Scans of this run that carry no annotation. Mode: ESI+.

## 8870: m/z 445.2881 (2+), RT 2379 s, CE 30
strong (>30%): 89.0606 133.0862 203.1285
medium (5-30%): 69.0709 73.0293 80.0553 87.0449 91.5883 91.5944 102.0681 106.1068 124.0811 139.1117 149.1176 155.0994 177.1119 185.1178 204.1327 221.1404 359.0289 425.2823 432.1197 784.7842
weak (<5%): 71.0863 73.0477 90.4636 112.9111 187.1875

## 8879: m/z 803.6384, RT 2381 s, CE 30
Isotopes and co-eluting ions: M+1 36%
strong (>30%): 67.0550 184.0739 495.8740 771.6131 772.6105 803.6348

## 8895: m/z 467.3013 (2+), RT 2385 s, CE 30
strong (>30%): 89.0605 133.0863 177.1125
medium (5-30%): 73.0292 80.0552 87.0447 91.5944 102.0682 109.1017 124.0810 134.0894 149.1176 155.0996
weak (<5%): 377.2600 629.7527

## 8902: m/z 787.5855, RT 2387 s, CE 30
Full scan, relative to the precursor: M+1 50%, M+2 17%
strong (>30%): 184.0733
medium (5-30%): 83.8977 189.9094 244.1728 300.2655 464.4781

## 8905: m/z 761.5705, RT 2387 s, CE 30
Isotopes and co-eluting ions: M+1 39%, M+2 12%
strong (>30%): 101.0267 167.0556 184.0750 311.2139 360.0274 486.1909 517.8833

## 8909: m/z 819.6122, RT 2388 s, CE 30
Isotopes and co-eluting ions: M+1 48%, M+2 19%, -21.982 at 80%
strong (>30%): 105.0626 184.9187 277.7887 308.8521 341.2597 374.0912

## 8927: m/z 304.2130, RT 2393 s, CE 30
strong (>30%): 69.0707 111.1175
medium (5-30%): 112.1207 199.1697

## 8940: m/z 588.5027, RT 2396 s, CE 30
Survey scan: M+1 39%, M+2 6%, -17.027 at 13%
strong (>30%): 55.0188 89.0065 115.0219 143.0165 145.0120
medium (5-30%): 56.0221 73.0293 91.0023 116.0256 117.0178 144.0200 161.0273 203.0739
weak (<5%): 90.0098

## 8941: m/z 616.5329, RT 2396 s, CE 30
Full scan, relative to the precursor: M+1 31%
strong (>30%): 91.5944
medium (5-30%): 50.6054 71.6013 94.3589 103.6746 111.8154 129.9841 305.9552 308.6680

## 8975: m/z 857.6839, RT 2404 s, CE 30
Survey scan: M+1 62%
strong (>30%): 516.3768 797.6220 798.6295
medium (5-30%): 109.1020 122.0249 327.9209 493.3920 515.3723 799.6386 855.2656

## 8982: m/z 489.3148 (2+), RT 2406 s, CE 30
strong (>30%): 89.0605 133.0862
medium (5-30%): 73.0293 73.0653 87.0445 90.0637 91.5927 102.0682 107.0708 124.0812 134.0904 155.0996 177.1123 199.1259 221.1392 256.9520 619.3474
weak (<5%): 107.9266 142.0791 156.1811 239.4387

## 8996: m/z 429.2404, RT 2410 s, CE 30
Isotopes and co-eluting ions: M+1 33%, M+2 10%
strong (>30%): 81.0024 206.8483 219.9046 327.0786

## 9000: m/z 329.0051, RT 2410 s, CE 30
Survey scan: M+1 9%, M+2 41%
strong (>30%): 98.9848
medium (5-30%): 159.0424 174.9928 184.9698
weak (<5%): 176.9902

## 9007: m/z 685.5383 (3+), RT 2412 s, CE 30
strong (>30%): 685.5388
medium (5-30%): 239.0967 359.0303 360.0302 361.0275 381.3026 403.2819 429.0881 430.0869 603.5411 625.5146 1130.7578
weak (<5%): 209.1815 225.0414 232.4253 324.4433 355.0694 639.6505

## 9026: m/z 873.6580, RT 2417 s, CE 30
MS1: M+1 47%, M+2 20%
strong (>30%): 254.7210 349.8492 384.2734 789.8810

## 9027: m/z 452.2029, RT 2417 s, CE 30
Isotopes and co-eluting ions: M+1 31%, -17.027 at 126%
strong (>30%): 75.0448 93.0554 132.0451
medium (5-30%): 50.9092 57.0342 78.0006 85.0872 90.1116 95.8940 105.0014 112.8961 150.0559 154.8654 269.0917 417.1633

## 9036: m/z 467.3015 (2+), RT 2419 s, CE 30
strong (>30%): 89.0605 133.0863 177.1128
medium (5-30%): 73.0292 87.0448 91.5944 102.0681 124.0810 146.0945 149.1178 155.0998 221.1389
weak (<5%): 80.0551 81.7276 100.1447 107.0708 157.1029 201.0730 218.8986 306.9930 506.1938

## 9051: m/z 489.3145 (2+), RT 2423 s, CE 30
strong (>30%): 89.0606 133.0864
medium (5-30%): 69.2496 73.0293 80.0555 83.8658 87.0446 91.5920 91.8848 102.0681 131.0704 146.0944 149.1178 155.0989 177.1129 221.1386 229.4148 248.1537 299.6945 324.4488 327.2525

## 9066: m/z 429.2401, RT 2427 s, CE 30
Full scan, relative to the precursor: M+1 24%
strong (>30%): 111.1268 211.9366 327.0791 328.8821 409.8086

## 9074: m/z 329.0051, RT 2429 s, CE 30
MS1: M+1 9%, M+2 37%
strong (>30%): 98.9848
medium (5-30%): 159.0418 174.9930 184.9698
weak (<5%): 176.9895 227.0163

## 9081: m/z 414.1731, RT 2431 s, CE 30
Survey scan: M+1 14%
strong (>30%): 251.0036 269.0139 311.0603
medium (5-30%): 147.8914 226.9680 276.9491 287.0259

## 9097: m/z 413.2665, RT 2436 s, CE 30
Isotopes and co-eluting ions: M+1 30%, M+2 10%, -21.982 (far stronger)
strong (>30%): 251.0044 269.0141 311.0608
medium (5-30%): 64.0167 87.8814 101.0915 188.8320 210.9718 226.9677 266.0522

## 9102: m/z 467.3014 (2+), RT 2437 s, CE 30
strong (>30%): 89.0605 133.0863 177.1127
medium (5-30%): 73.0291 80.0550 87.0446 91.5904 102.0681 107.0709 134.0903 149.1179 155.0995 221.1390
weak (<5%): 91.9769 124.0811 338.2766 348.5861 382.7217 540.5124

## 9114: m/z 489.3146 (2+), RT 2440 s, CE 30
strong (>30%): 89.0605 133.0863
medium (5-30%): 73.0289 73.0654 80.0553 87.0448 91.5930 97.0217 102.0681 112.8962 124.0810 149.1174 155.0996 177.1127 178.4786 185.6142 221.1394 246.2767 327.2520 328.8075 375.1870 469.5578 591.9064 781.6454 924.2737

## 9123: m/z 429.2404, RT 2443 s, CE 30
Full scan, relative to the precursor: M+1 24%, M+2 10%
strong (>30%): 51.9966 196.1105 266.7464 327.0767

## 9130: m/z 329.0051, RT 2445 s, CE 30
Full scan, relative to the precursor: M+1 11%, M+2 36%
strong (>30%): 98.9847
medium (5-30%): 159.0417 174.9928 184.9698

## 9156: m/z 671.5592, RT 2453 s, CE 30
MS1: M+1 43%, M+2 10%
strong (>30%): 671.5522
medium (5-30%): 235.1784 288.1459 398.7411

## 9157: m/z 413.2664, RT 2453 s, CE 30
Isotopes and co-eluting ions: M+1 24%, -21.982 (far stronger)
strong (>30%): 226.9671 251.0026 269.0135 311.0612
medium (5-30%): 57.0608 210.9745

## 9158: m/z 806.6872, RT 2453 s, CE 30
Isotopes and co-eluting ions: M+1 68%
strong (>30%): 63.8949 67.0551 81.0709 95.0859 109.1014 149.1326 215.8394 224.1101 274.0244 334.6796 449.8556 465.2179 470.0234 507.4059 578.5224

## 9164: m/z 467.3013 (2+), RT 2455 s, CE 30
strong (>30%): 89.0605 133.0863
medium (5-30%): 73.0289 73.0654 80.0555 87.0447 91.5941 102.0680 134.0899 149.1171 155.0995 177.1118
weak (<5%): 90.0640 91.5890 104.1573 107.0703 164.1044 199.1258 203.4075 372.2072 594.4058

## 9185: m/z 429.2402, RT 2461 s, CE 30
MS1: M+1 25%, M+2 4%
strong (>30%): 77.0643 90.9775 211.8540 256.8346 362.6731

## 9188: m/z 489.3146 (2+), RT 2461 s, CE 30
strong (>30%): 89.0605 133.0864 177.1128
medium (5-30%): 73.0293 79.0531 80.0553 87.0445 91.5931 102.0681 102.9833 115.3819 126.3247 149.1176 150.4115 156.9273 207.9607 294.9811 318.5719 327.2514 455.4061 491.6084 861.9324

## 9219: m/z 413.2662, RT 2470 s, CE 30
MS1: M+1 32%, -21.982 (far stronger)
strong (>30%): 251.0036 269.0135
medium (5-30%): 134.8521 226.9674 301.1445 311.0619 413.2677

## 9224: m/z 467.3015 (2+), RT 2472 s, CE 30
strong (>30%): 89.0605 133.0862
medium (5-30%): 73.0290 80.0553 87.0445 91.5915 91.5968 102.0678 124.0812 131.0709 149.1177 155.0995 177.1124 199.1251 221.1384
weak (<5%): 83.3950 97.4559 107.0707 169.9523 201.0106 201.1141 265.1660 343.1461

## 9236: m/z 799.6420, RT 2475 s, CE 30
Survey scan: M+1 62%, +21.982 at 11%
strong (>30%): 381.3369 799.6381
medium (5-30%): 57.0710 80.0623 109.1019 195.0985 454.7161 478.4311 612.4370

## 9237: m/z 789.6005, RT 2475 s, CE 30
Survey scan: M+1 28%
strong (>30%): 65.9662 91.0459 136.0632 184.0734 205.1388 248.8749 267.8311 458.2033 591.4020

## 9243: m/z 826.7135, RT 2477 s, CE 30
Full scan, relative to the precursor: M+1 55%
strong (>30%): 67.0550 71.0499 81.0703 95.0860 97.1019 109.1018 173.1181 493.3902 507.4030 605.5509 606.5441
medium (5-30%): 58.8921 69.0706 71.0863 111.1177

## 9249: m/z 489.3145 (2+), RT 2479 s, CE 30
strong (>30%): 89.0605 133.0864 177.1113
medium (5-30%): 72.9532 73.0293 80.0557 84.5303 87.0441 91.5902 91.5949 102.0677 107.0710 124.0813 149.1178 168.1829 168.2835 177.0985 202.8196 320.2348 513.1535 541.2243
weak (<5%): 74.0126

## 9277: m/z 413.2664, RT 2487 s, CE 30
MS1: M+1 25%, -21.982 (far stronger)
strong (>30%): 251.0026 269.0143 311.0615
medium (5-30%): 226.9677 260.0056

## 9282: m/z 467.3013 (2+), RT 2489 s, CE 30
strong (>30%): 89.0605 133.0864 177.1119
medium (5-30%): 73.0291 80.0552 87.0447 91.5933 102.0681 107.0707 108.8866 124.0810 131.0706 141.7239 149.1178 221.1392 340.0359 411.1921 554.5089
weak (<5%): 72.1077 78.3406 85.8641 91.5664 114.1016 114.8934 183.5716

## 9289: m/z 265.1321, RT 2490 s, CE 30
strong (>30%): 84.9605 97.0083 163.0281
medium (5-30%): 59.0500 78.9979 102.9708 112.8963 120.9811 127.0732 139.0553 139.0729 145.0173 149.0238 181.0384 205.0750
weak (<5%): 87.0448

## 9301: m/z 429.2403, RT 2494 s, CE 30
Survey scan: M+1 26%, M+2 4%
strong (>30%): 91.5910 91.5962 132.3491 223.5084 327.0779
medium (5-30%): 51.8587 51.9118 52.6990 54.1625 115.5022

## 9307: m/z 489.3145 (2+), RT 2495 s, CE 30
strong (>30%): 89.0605 133.0860
medium (5-30%): 70.7473 87.0446 91.5933 102.0679 125.2626 149.1177 155.6011 177.1126 213.8538 324.3969 504.0501 854.2021

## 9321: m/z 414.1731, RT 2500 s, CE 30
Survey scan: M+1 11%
strong (>30%): 226.9669 251.0037 269.0142 311.0617
medium (5-30%): 80.1103 160.9450 204.8625 208.9563 247.1490

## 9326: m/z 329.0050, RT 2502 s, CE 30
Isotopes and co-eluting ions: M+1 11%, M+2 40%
strong (>30%): 98.9847
medium (5-30%): 159.0419 174.9927 184.9699

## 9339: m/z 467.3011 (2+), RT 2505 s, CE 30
strong (>30%): 89.0605 133.0861
medium (5-30%): 73.0292 80.0550 87.0447 91.5902 91.5954 102.0683 122.9245 177.1124 221.1390 268.5106 505.5288 634.0764 639.6395 871.2620
weak (<5%): 82.3617 92.9566 107.3363 112.8963 543.8697 674.5043

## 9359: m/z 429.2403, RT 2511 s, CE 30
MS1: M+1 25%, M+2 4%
strong (>30%): 59.9315 228.8847 321.7015 327.0779

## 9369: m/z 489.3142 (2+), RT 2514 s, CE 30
strong (>30%): 89.0605 133.0863 177.1128
medium (5-30%): 68.8815 73.0289 80.0555 82.7501 87.0446 91.5923 92.5503 102.0680 107.0707 112.8965 124.0812 125.2840 146.0948 149.1178 155.0990 177.1258 183.1284 199.1239 327.2527 380.7743 597.2454 793.3088 902.4448 931.6545

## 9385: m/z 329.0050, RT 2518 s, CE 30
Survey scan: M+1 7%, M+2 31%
strong (>30%): 98.9847
medium (5-30%): 159.0421 174.9925 184.9694
weak (<5%): 176.9893

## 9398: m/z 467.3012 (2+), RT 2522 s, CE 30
strong (>30%): 89.0605 91.5924 133.0862
medium (5-30%): 73.0291 80.0552 87.0446 102.0681 124.0816 131.0712 146.0934 149.1177 155.0986 160.8170 177.1126 275.4741 402.3000 457.8841 573.0415 687.1362 725.4678 785.3380
weak (<5%): 78.9291 84.2362 112.1105

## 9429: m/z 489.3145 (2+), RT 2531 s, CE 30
strong (>30%): 89.0605 133.0863 177.1128
medium (5-30%): 73.0292 74.2329 87.0449 87.8423 91.5908 94.9275 103.4867 104.0126 124.0813 148.2180 155.0993 171.7924 297.4426 320.6447 443.8939 522.0147 752.1938

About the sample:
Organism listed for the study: Reticulitermes speratus
MS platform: Q Exactive
Sample: organism: Reticulitermes speratus; tissue: Worker midgut content; isolate: WMC_MT552
